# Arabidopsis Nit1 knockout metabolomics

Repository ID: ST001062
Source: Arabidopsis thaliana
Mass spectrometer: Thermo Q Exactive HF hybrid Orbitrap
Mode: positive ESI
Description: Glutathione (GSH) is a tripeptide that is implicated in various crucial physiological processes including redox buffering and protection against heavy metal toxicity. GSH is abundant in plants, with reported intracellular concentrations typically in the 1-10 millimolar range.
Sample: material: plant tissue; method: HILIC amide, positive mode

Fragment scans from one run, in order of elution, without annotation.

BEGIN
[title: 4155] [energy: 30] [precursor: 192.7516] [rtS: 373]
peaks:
- [161.0593, 100]
- [133.0645, 59]
- [68.9890, 34]
END

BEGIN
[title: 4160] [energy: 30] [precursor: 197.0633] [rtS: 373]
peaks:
- [197.0666, 100]
- [101.0791, 5]
- [115.0949, 3]
- [100.0758, 2]
- [153.0413, 1]
- [108.0111, 1]
END

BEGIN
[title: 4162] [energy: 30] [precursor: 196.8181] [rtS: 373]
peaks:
- [101.0792, 100]
- [115.0950, 48]
- [100.0758, 41]
- [153.0409, 17]
- [108.0114, 11]
END

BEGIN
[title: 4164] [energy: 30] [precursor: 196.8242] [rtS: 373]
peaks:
- [101.0792, 100]
- [115.0950, 48]
- [100.0758, 36]
- [153.0412, 19]
END

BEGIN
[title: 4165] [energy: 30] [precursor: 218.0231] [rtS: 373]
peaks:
- [114.0914, 100]
- [206.7991, 27]
- [145.0002, 25]
END

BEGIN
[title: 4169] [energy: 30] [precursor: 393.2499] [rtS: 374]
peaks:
- [196.0640, 100]
- [198.0592, 80]
- [197.0672, 10]
- [100.0758, 2]
END

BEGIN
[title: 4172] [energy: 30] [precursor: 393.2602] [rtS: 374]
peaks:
- [196.0640, 100]
- [198.0591, 78]
- [197.0672, 11]
- [100.0758, 2]
END

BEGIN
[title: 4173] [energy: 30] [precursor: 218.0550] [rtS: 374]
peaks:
- [114.0914, 100]
- [172.1328, 26]
- [97.0160, 25]
END

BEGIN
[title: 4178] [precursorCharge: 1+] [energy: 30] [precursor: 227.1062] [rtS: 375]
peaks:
- [196.0640, 100]
END

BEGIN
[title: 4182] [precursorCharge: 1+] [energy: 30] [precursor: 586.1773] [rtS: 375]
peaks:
- [196.0640, 100]
- [391.1204, 7]
END

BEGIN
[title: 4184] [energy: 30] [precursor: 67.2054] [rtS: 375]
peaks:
- [67.0294, 100]
END

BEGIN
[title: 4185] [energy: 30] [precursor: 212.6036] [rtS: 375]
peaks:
- [196.0642, 100]
- [146.5778, 14]
- [57.0184, 13]
- [74.0229, 13]
- [63.5375, 13]
- [91.4140, 12]
END

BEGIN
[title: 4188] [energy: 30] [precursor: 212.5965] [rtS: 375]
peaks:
- [196.0635, 100]
- [117.0921, 9]
- [115.1373, 9]
- [88.9738, 9]
END

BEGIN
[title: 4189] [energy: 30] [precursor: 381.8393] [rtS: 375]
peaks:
- [220.1183, 100]
- [291.1832, 92]
- [130.0506, 59]
- [106.0265, 58]
END

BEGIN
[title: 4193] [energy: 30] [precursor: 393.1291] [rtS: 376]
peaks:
- [196.0641, 100]
- [198.0593, 80]
- [197.0672, 11]
- [100.0757, 1]
END

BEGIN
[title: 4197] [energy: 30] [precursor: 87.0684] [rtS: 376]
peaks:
- [60.0960, 100]
- [59.9738, 98]
END

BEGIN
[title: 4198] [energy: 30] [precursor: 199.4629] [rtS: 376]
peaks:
- [101.0792, 100]
- [115.0949, 52]
- [100.0758, 30]
- [155.0364, 17]
- [71.0683, 9]
- [110.0067, 9]
END

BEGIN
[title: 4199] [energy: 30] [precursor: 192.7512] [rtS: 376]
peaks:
- [161.0597, 100]
- [127.6239, 73]
- [61.4864, 68]
- [126.2514, 62]
END

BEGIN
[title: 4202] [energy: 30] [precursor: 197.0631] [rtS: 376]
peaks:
- [197.0667, 100]
- [101.0792, 5]
- [115.0949, 2]
- [100.0758, 2]
- [153.0412, 1]
- [108.0110, 1]
END

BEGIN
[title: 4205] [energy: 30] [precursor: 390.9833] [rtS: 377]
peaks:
- [196.0640, 100]
- [100.0757, 1]
END

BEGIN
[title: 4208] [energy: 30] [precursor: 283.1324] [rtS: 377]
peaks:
- [88.0758, 100]
- [196.0641, 42]
- [283.1329, 3]
- [70.0654, 1]
END

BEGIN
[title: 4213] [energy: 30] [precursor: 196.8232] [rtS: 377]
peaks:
- [101.0791, 100]
- [115.0949, 50]
- [100.0758, 37]
- [153.0409, 19]
END

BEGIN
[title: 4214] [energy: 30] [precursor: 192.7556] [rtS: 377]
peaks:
- [161.0598, 100]
- [133.0645, 24]
- [87.0437, 16]
- [156.1239, 11]
END

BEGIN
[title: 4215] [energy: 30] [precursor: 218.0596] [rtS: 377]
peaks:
- [114.0914, 100]
END

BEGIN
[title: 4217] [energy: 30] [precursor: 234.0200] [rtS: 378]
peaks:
- [234.0199, 100]
- [216.5402, 2]
END

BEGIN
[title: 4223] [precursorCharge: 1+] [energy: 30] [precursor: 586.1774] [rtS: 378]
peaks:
- [196.0639, 100]
- [391.1205, 5]
END

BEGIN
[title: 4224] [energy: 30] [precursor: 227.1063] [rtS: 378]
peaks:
- [196.0640, 100]
END

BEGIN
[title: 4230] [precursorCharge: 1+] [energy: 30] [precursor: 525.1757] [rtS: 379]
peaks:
- [168.0656, 100]
- [150.0550, 83]
- [330.1183, 7]
- [312.1076, 1]
END

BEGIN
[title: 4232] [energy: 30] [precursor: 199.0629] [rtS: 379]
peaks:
- [199.0629, 100]
- [101.0792, 6]
- [115.0949, 3]
- [100.0757, 2]
- [155.0365, 1]
END

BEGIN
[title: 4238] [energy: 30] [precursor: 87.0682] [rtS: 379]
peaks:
- [70.0652, 100]
- [62.2910, 15]
- [73.2115, 15]
- [67.6033, 15]
END

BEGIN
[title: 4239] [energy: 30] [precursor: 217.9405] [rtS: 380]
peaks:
- [114.0915, 100]
END

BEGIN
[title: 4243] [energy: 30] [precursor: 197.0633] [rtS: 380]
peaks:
- [197.0667, 100]
- [101.0791, 5]
- [115.0948, 3]
- [100.0757, 2]
- [153.0415, 1]
END

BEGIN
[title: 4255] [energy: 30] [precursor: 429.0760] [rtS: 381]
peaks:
- [234.0200, 100]
END

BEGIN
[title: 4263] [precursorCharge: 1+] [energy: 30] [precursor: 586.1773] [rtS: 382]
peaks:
- [196.0640, 100]
- [391.1195, 6]
END

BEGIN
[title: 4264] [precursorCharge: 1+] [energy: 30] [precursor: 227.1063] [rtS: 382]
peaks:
- [196.0639, 100]
- [213.1922, 1]
END

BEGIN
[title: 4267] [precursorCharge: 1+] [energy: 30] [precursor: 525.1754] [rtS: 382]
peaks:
- [168.0656, 100]
- [150.0550, 62]
- [330.1184, 9]
- [312.1073, 1]
END

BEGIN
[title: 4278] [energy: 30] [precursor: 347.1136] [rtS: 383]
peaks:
- [152.0568, 100]
- [196.0641, 5]
END

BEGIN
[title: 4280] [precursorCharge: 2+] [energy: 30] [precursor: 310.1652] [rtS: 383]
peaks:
- [251.0915, 100]
- [310.1650, 86]
- [332.1255, 38]
- [114.5653, 13]
- [59.0733, 12]
- [126.0676, 11]
- [252.0949, 8]
- [144.1020, 7]
- [58.0655, 5]
- [92.5521, 5]
- [333.1289, 4]
- [229.1310, 4]
- [207.0654, 4]
- [185.1411, 4]
- [170.0575, 3]
- [175.0391, 3]
END

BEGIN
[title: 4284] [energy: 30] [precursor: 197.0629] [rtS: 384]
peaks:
- [197.0668, 100]
- [101.0792, 5]
- [115.0950, 2]
- [100.0758, 2]
- [153.0413, 1]
- [152.0371, 1]
- [108.0113, 1]
END

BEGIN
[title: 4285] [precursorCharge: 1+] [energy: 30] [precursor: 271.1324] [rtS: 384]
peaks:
- [196.0639, 100]
- [76.0758, 96]
- [58.0654, 24]
- [271.1326, 2]
END

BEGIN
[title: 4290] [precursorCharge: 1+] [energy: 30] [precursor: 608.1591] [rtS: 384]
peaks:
- [218.0460, 100]
- [413.1027, 7]
END

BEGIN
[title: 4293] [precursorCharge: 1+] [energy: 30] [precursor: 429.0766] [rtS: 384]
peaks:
- [234.0200, 100]
END

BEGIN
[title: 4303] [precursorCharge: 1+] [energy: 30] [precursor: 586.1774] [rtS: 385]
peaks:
- [196.0641, 100]
- [391.1210, 8]
END

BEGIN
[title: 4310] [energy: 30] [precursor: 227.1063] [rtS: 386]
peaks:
- [196.0640, 100]
- [95.0128, 3]
- [113.0233, 1]
- [69.0335, 1]
END

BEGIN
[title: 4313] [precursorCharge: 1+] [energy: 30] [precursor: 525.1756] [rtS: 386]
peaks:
- [168.0657, 100]
- [150.0551, 65]
- [330.1181, 8]
- [312.1071, 2]
END

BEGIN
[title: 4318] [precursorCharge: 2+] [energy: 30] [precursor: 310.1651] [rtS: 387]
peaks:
- [310.1653, 100]
- [251.0914, 62]
- [332.1255, 59]
- [59.0733, 19]
- [114.5652, 18]
- [126.0676, 17]
- [144.1019, 11]
- [58.0654, 7]
- [229.1308, 6]
- [92.5521, 6]
- [333.1299, 6]
- [252.0955, 5]
- [185.1412, 5]
- [170.0574, 5]
- [115.0865, 2]
- [207.0654, 2]
- [196.0643, 2]
- [217.6400, 2]
END

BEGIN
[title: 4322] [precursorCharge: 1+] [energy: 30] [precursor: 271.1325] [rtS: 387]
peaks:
- [196.0639, 100]
- [76.0758, 95]
- [58.0654, 23]
- [271.1321, 2]
- [216.1711, 1]
END

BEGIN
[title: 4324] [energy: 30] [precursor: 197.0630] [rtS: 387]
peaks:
- [197.0668, 100]
- [101.0792, 5]
- [115.0950, 2]
- [100.0758, 2]
- [153.0414, 1]
- [108.0117, 1]
END

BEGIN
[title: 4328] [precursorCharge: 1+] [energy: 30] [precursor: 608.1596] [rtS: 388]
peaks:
- [218.0459, 100]
- [413.1025, 8]
END

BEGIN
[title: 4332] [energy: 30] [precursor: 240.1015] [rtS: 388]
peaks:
- [196.0641, 100]
- [240.1019, 42]
- [196.0851, 3]
- [111.9749, 2]
END

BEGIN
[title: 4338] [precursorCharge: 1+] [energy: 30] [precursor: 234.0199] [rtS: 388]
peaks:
- [234.0199, 100]
- [213.6798, 3]
END

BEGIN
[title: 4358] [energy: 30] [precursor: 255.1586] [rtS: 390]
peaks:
- [196.1164, 100]
- [195.1133, 19]
- [195.1327, 13]
- [60.0559, 11]
- [238.1377, 9]
- [59.0607, 4]
- [168.1215, 3]
- [194.1282, 2]
- [213.1424, 1]
- [167.1186, 1]
END

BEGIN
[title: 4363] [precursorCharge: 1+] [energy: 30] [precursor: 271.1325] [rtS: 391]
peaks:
- [76.0758, 100]
- [196.0640, 88]
- [58.0654, 17]
- [271.1321, 2]
END

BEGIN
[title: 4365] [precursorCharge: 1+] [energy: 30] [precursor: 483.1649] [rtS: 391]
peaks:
- [126.0551, 100]
- [288.1081, 25]
- [108.0445, 14]
- [127.0391, 2]
END

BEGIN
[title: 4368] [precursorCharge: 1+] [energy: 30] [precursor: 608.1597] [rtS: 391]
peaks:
- [218.0460, 100]
- [413.1021, 8]
END

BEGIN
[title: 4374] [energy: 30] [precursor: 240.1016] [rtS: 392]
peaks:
- [196.0641, 100]
- [240.1023, 33]
- [213.8466, 6]
- [196.0851, 1]
- [194.0805, 1]
END

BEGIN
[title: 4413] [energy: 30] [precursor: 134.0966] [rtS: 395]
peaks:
- [134.0965, 100]
- [132.0811, 1]
END

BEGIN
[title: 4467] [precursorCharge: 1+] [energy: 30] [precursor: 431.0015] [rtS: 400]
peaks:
- [84.9113, 100]
END

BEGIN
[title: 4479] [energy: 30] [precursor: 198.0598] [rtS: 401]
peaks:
- [198.0606, 100]
- [112.0506, 17]
- [100.0757, 9]
- [114.0914, 4]
- [83.0856, 3]
END

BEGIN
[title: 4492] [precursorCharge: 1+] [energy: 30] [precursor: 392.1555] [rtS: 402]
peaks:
- [215.6646, 100]
- [226.3250, 32]
- [178.1673, 25]
- [352.4458, 24]
- [112.8956, 22]
- [260.8462, 22]
- [115.7298, 22]
- [86.4463, 22]
- [66.3029, 21]
END

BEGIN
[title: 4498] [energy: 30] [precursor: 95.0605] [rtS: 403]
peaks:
- [95.0605, 100]
- [68.0497, 14]
END

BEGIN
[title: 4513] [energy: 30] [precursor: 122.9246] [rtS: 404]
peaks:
- [89.5357, 100]
- [53.0957, 80]
- [54.4535, 68]
END

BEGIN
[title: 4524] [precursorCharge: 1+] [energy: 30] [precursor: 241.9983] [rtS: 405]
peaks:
- [241.9982, 100]
- [215.3648, 3]
END

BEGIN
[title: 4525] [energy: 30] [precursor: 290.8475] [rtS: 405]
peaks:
- [122.9246, 100]
- [206.8861, 8]
END

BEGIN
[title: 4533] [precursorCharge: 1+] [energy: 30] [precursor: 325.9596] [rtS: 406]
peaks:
- [241.9981, 100]
- [215.3310, 3]
END

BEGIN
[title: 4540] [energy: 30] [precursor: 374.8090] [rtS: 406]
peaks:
- [122.9246, 100]
- [206.8861, 44]
END

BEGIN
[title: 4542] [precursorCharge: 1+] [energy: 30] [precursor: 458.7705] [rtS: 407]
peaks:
- [122.9246, 100]
- [206.8861, 55]
- [290.8475, 7]
END

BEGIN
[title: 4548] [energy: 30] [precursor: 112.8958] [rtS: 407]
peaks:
- [112.8959, 100]
- [96.0808, 51]
- [70.0653, 40]
END

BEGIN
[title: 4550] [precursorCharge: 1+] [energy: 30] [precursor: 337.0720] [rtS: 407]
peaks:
- [337.0718, 100]
- [273.0741, 2]
END

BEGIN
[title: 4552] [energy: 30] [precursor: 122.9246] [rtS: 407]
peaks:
- [78.3065, 100]
- [113.6641, 97]
- [61.5475, 89]
END

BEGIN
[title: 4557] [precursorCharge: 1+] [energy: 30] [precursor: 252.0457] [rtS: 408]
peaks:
- [217.8385, 100]
- [110.0674, 27]
- [221.4693, 23]
END

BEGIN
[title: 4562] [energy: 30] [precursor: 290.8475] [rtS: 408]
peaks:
- [122.9246, 100]
- [206.8861, 10]
END

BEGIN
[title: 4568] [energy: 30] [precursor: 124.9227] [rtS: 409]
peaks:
- [72.3139, 100]
- [90.1088, 94]
- [50.0900, 83]
END

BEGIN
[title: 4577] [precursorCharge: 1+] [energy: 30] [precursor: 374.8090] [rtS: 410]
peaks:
- [122.9246, 100]
- [206.8861, 43]
- [213.6091, 2]
END
